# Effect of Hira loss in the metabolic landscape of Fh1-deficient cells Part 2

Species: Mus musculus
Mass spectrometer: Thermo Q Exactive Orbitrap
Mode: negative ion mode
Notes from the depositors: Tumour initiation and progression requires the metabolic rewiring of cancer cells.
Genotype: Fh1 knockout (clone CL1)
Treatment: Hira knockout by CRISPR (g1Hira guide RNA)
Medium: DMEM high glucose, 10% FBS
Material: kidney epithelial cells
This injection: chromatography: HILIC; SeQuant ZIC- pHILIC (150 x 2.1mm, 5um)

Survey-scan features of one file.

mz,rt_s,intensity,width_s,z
269.961,402,1.1e5,20,-
142.917,403,7.4e5,24,-
140.919,403,7.1e5,25,-
93.019,403,1.0e5,122,-
117.056,403,1.0e5,123,-
180.842,404,1.4e5,14,-
83.025,404,1.0e5,5,-
80.965,405,2.7e5,67,-
178.844,405,1.6e5,14,-
187.038,405,9.8e4,29,-
96.970,407,1.1e6,9,-
252.884,407,2.0e5,25,-
123.902,407,1.1e5,18,-
85.030,408,6.2e5,8,-
98.967,409,5.9e5,8,-
254.882,409,2.0e5,25,-
224.013,409,1.6e5,13,-
248.973,412,2.7e5,204,-
300.009,412,2.3e5,42,-
178.815,412,1.2e5,18,-
375.100,412,1.1e5,18,-
73.030,413,5.8e5,46,-
564.041,413,1.9e5,20,1
463.128,413,1.5e5,33,-
85.030,414,5.9e5,10,-
566.039,414,3.3e5,20,1
486.113,414,2.7e5,24,1
302.007,414,2.4e5,44,-
349.963,414,1.2e5,25,-
169.834,415,2.6e5,31,-
317.051,415,2.6e5,20,-
167.837,415,2.1e5,36,-
461.130,415,1.9e5,29,-
484.115,417,2.7e5,23,-
184.823,417,1.1e5,31,-
182.825,418,2.5e5,33,-
319.049,418,2.1e5,23,1
136.892,419,4.9e5,65,-
154.037,419,2.2e5,55,-
135.895,419,2.1e5,66,-
132.868,420,3.8e5,15,-
130.087,422,6.5e5,53,-
180.827,422,1.5e5,25,-
290.007,423,4.3e5,53,1
136.878,423,2.5e5,33,-
361.975,423,1.3e5,21,-
170.833,424,1.2e5,21,-
363.972,424,1.2e5,24,-
140.873,424,9.9e4,28,-
92.928,426,5.0e5,11,-
171.832,426,1.5e5,26,-
515.104,426,1.1e5,19,-
138.875,427,2.6e5,33,-
323.079,427,1.1e5,31,-
78.919,428,1.2e6,16,-
117.019,428,5.1e5,13,-
292.005,428,4.3e5,56,-
71.014,429,2.1e5,13,-
132.868,431,4.1e5,59,-
215.060,433,1.4e5,12,-
361.008,433,1.1e5,20,-
80.917,434,1.1e6,10,-
256.060,434,5.0e5,32,1
441.169,434,2.6e5,41,-
215.013,434,1.6e5,12,-
136.863,434,1.2e5,35,-
92.928,436,8.2e5,10,-
134.865,436,2.2e5,71,-
214.998,437,2.9e5,11,-
417.189,438,2.3e5,19,-
215.069,438,1.7e5,15,-
101.024,439,5.7e5,22,-
283.973,439,1.3e5,6,-
214.988,439,1.1e5,15,-
80.917,440,7.2e5,9,-
304.016,440,3.1e5,68,-
215.122,440,2.3e5,19,-
195.051,440,1.2e5,12,-
281.975,440,1.2e5,19,-
215.078,440,1.1e5,15,-
366.109,442,1.1e6,24,-
440.165,442,8.4e5,51,-
149.046,442,2.3e5,30,-
457.146,442,1.8e5,39,-
87.009,443,5.8e5,68,-
71.014,443,4.3e5,14,-
215.002,443,3.5e5,9,-
214.993,443,1.6e5,22,-
216.998,443,1.3e5,27,-
277.033,443,1.2e5,10,-
96.960,443,1.1e5,19,-
101.024,444,5.8e5,14,-
143.035,444,5.8e5,30,-
119.035,444,5.0e5,30,-
215.062,444,2.7e5,15,-
187.109,444,1.6e5,12,-
242.052,444,1.2e5,34,-
217.059,444,1.1e5,5,-
154.928,444,9.8e4,12,-
360.131,445,3.9e5,16,-
442.162,445,3.1e5,42,-
306.013,445,2.4e5,66,-
252.066,445,1.9e5,31,-
369.110,445,1.6e5,16,-
507.072,445,1.5e5,26,-
443.079,445,1.0e5,28,-
161.046,447,9.3e5,31,1
245.043,447,7.7e5,34,-
217.019,447,4.4e5,29,-
216.099,447,3.1e5,39,-
247.040,447,2.4e5,30,-
308.058,447,1.8e5,25,-
218.104,447,1.7e5,7,-
113.025,448,8.8e5,29,-
156.043,448,1.8e5,14,-
254.000,448,1.3e5,24,-
259.130,448,1.1e5,15,-
125.024,448,9.8e4,17,-
170.997,449,9.6e5,56,-
117.019,449,8.9e5,19,-
215.050,449,2.9e5,27,-
215.053,449,1.8e5,32,-
509.069,449,1.3e5,15,-
261.055,449,1.3e5,43,-
213.027,449,1.1e5,25,-
217.063,449,1.1e5,10,-
294.180,449,1.0e5,18,-
391.155,450,5.7e5,27,-
162.041,450,5.3e5,42,-
180.060,450,4.4e5,24,-
217.021,450,4.1e5,26,-
319.007,450,3.9e5,24,-
215.118,450,2.7e5,22,-
215.016,450,2.5e5,11,-
217.015,450,1.9e5,10,-
427.131,450,1.3e5,21,-
245.114,450,1.2e5,24,-
217.119,450,1.2e5,12,-
215.024,452,1.2e6,27,-
92.928,452,1.2e6,16,-
383.123,452,8.8e5,24,1
215.019,452,5.7e5,27,-
214.946,452,2.5e5,24,-
282.034,452,2.1e5,25,-
250.050,452,1.9e5,26,-
205.053,452,1.5e5,25,-
244.119,452,1.1e5,20,-
238.025,453,1.2e6,30,1
94.925,453,9.5e5,24,-
449.114,453,7.6e5,36,1
205.083,453,3.9e5,31,-
198.072,453,3.4e5,21,-
134.061,453,2.5e5,30,-
377.149,453,2.3e5,15,-
293.011,453,1.9e5,14,-
310.130,453,1.5e5,21,-
321.004,453,1.5e5,15,-
399.097,453,1.1e5,26,-
283.030,454,6.9e5,36,-
146.082,454,5.9e5,23,-
441.081,454,2.5e5,25,-
96.922,454,2.4e5,44,-
215.056,454,2.1e5,30,-
275.098,454,1.9e5,33,-
163.040,454,1.9e5,11,-
399.131,454,1.3e5,16,-
241.094,454,1.2e5,21,-
316.140,454,1.0e5,10,-
196.065,455,1.0e6,49,-
168.836,455,2.6e5,6,-
170.833,455,2.5e5,15,-
215.063,455,2.5e5,13,-
232.094,455,1.9e5,16,-
297.981,455,1.5e5,30,-
265.148,455,1.1e5,40,-
214.071,455,1.1e5,13,-
211.084,455,1.1e5,25,-
273.101,457,4.4e5,39,-
361.141,457,4.2e5,18,-
175.073,457,2.6e5,35,-
202.084,457,2.2e5,27,-
139.007,457,2.1e5,23,-
295.984,457,2.0e5,34,-
318.010,457,1.4e5,15,-
214.020,457,1.0e5,25,-
196.074,458,8.2e5,21,-
121.030,458,7.9e5,16,-
306.077,458,6.0e5,41,-
188.093,458,5.7e5,34,-
208.935,458,5.6e5,30,-
210.932,458,2.5e5,30,-
329.153,458,2.2e5,33,-
177.034,458,9.9e4,15,-
181.029,459,2.4e5,25,-
287.052,459,2.2e5,23,-
242.115,459,1.6e5,30,-
136.033,459,1.5e5,49,-
207.072,459,1.3e5,28,-
368.117,459,1.3e5,10,-
332.059,459,1.3e5,25,-
361.008,459,1.2e5,19,-
392.158,459,1.0e5,20,-
178.054,460,2.6e5,36,-
249.058,460,2.3e5,50,-
347.138,460,1.8e5,20,-
182.070,460,1.3e5,23,-
181.063,460,1.3e5,31,-
196.029,460,1.2e5,16,-
201.088,462,3.1e5,33,-
168.078,462,3.0e5,31,-
226.109,462,2.2e5,33,-
290.088,462,1.1e5,13,-
417.180,463,4.5e5,24,1
205.075,463,3.8e5,30,-
347.103,463,3.3e5,25,-
328.169,463,1.7e5,28,-
279.099,463,1.3e5,21,-
73.029,464,4.1e5,8,-
163.040,464,2.1e5,19,-
174.947,464,1.9e5,23,-
119.050,464,1.2e5,20,-
145.062,465,3.9e5,28,-
361.154,465,1.6e5,11,-
161.057,467,1.1e5,33,-
94.925,468,1.2e6,15,-
132.946,468,5.5e5,31,-
73.030,468,3.7e5,20,-
216.056,468,2.9e5,11,-
98.974,468,1.5e5,33,-
91.022,469,1.3e6,19,-
291.067,471,1.1e5,19,-
114.031,472,1.1e6,15,-
198.954,472,9.9e4,19,-
97.004,473,4.4e5,15,-
289.070,473,3.0e5,21,-
78.959,473,1.3e5,34,-
158.034,474,2.1e5,14,-
164.039,474,1.2e5,25,-
129.092,476,5.9e5,29,-
165.034,478,1.0e6,20,-
88.004,478,3.0e5,33,-
285.046,481,1.9e5,23,-
96.967,481,1.3e5,9,-
83.025,481,1.2e5,4,-
217.037,482,2.2e5,10,-
207.068,482,1.3e5,27,-
129.039,483,5.4e5,24,-
127.015,484,3.2e5,176,-
96.960,484,1.1e5,10,-
219.034,486,1.3e5,25,-
75.009,488,2.2e5,60,-
129.039,489,5.8e5,6,-
217.038,489,3.4e5,25,-
217.040,491,3.7e5,16,-
73.029,491,3.1e5,6,-
217.015,491,1.1e5,19,-
219.037,491,1.0e5,24,-
129.056,493,4.5e5,223,-
98.974,496,1.9e5,21,-
217.063,496,1.3e5,24,-
221.049,497,2.0e5,25,-
89.970,497,1.8e5,16,-
72.943,498,3.9e5,21,-
70.946,498,3.4e5,19,-
88.004,499,6.1e5,22,-
87.009,501,7.1e5,49,-
115.004,501,3.8e5,15,-
96.973,502,1.4e5,30,-
129.039,503,8.8e5,14,-
125.001,505,9.8e4,38,-
376.119,508,6.4e5,10,1
97.973,508,2.6e5,76,-
288.877,508,1.1e5,44,-
195.976,510,7.8e5,24,-
72.943,510,5.5e5,11,-
248.979,510,3.0e5,24,-
250.976,510,1.8e5,27,-
462.990,510,1.5e5,11,-
239.129,510,1.1e5,97,-
140.976,511,7.8e5,24,-
193.979,511,5.4e5,24,-
197.973,511,3.6e5,24,-
303.980,511,2.4e5,25,-
98.974,511,1.8e5,5,-
299.986,511,1.3e5,25,-
108.920,511,1.0e5,22,-
305.977,511,1.0e5,23,-
126.031,512,2.7e5,218,-
286.880,512,1.7e5,47,-
99.970,512,1.2e5,49,-
72.943,513,6.3e5,8,-
70.946,513,6.1e5,19,-
87.973,513,3.6e5,25,-
144.970,513,2.6e5,25,-
356.983,513,2.0e5,17,-
123.949,513,1.8e5,24,-
125.946,513,1.8e5,25,-
355.985,513,1.5e5,13,-
838.008,513,1.5e5,28,1
259.130,513,1.3e5,17,-
409.986,513,1.2e5,20,1
128.040,513,1.2e5,30,-
838.672,513,1.0e5,10,3
88.004,515,8.3e5,15,-
142.973,515,7.7e5,25,-
164.012,515,5.3e5,20,-
301.983,515,3.1e5,15,-
166.009,515,1.7e5,22,-
74.940,515,1.7e5,25,-
246.982,515,1.6e5,24,-
330.482,515,1.4e5,23,-
128.030,515,1.3e5,22,-
358.980,515,1.1e5,14,-
162.041,516,1.3e6,8,1
329.483,516,1.5e5,22,-
354.986,516,1.4e5,22,-
836.011,516,1.2e5,20,-
694.668,516,9.9e4,8,-
102.020,517,4.5e5,34,-
73.029,517,4.3e5,27,-
287.052,517,4.0e5,14,-
146.046,517,3.9e5,33,-
192.067,517,2.7e5,34,-
132.030,517,2.0e5,19,-
328.485,517,1.6e5,19,-
319.241,517,1.1e5,18,-
156.030,517,9.9e4,38,-
115.004,519,9.2e5,17,-
105.019,519,8.9e5,35,-
112.986,519,4.7e5,51,-
112.999,519,2.5e5,49,-
129.092,520,8.9e5,6,-
175.072,520,6.1e5,8,-
158.082,520,3.9e5,48,-
145.051,520,3.7e5,52,-
130.889,520,2.5e5,22,-
128.892,520,2.0e5,52,-
455.097,520,1.2e5,7,-
94.925,521,1.3e6,7,-
88.004,521,1.1e6,9,-
161.057,521,9.9e5,8,-
181.029,521,9.0e5,9,-
132.946,521,6.6e5,5,-
116.035,521,6.6e5,67,-
178.051,521,5.1e5,63,-
214.049,521,3.8e5,5,-
139.985,521,3.7e5,35,-
159.066,521,3.0e5,50,-
131.046,521,2.9e5,5,-
174.947,521,2.9e5,5,-
197.093,521,2.8e5,48,-
115.051,521,2.7e5,6,-
142.051,521,2.4e5,73,-
200.015,521,2.3e5,4,-
144.067,521,2.2e5,65,-
228.099,521,2.1e5,5,-
209.070,521,2.1e5,4,-
277.086,521,2.1e5,8,-
290.088,521,2.0e5,10,-
78.959,521,1.7e5,6,-
170.102,521,1.6e5,6,-
292.073,521,1.4e5,20,-
252.066,521,1.3e5,11,-
146.082,521,1.3e5,5,-
241.094,521,1.1e5,13,-
227.104,521,1.0e5,5,-
238.988,521,9.9e4,4,-
208.935,522,6.8e5,5,-
129.056,522,6.2e5,162,1
247.040,522,5.7e5,9,-
115.040,522,5.4e5,75,-
306.013,522,3.7e5,11,-
168.018,522,3.7e5,6,-
273.101,522,3.4e5,8,-
75.009,522,3.3e5,60,-
164.035,522,2.6e5,79,-
210.932,522,2.5e5,5,-
202.998,522,2.4e5,6,-
285.046,522,2.0e5,5,-
363.972,522,1.8e5,14,-
515.104,522,1.4e5,13,-
152.872,522,1.4e5,11,-
247.094,522,1.3e5,8,-
166.013,522,1.2e5,5,-
459.142,522,1.1e5,13,-
244.166,522,1.0e5,15,-
283.264,524,1.2e6,51,1
233.078,524,1.2e6,6,1
404.189,524,4.5e5,13,-
143.071,524,3.5e5,62,-
112.052,524,2.8e5,8,-
205.071,524,2.2e5,16,-
144.030,524,2.0e5,27,-
187.097,524,1.8e5,29,-
329.153,524,1.5e5,8,-
289.104,524,1.5e5,8,-
269.212,524,1.3e5,16,-
261.055,524,1.2e5,8,-
260.998,524,1.0e5,8,-
294.180,524,1.0e5,9,-
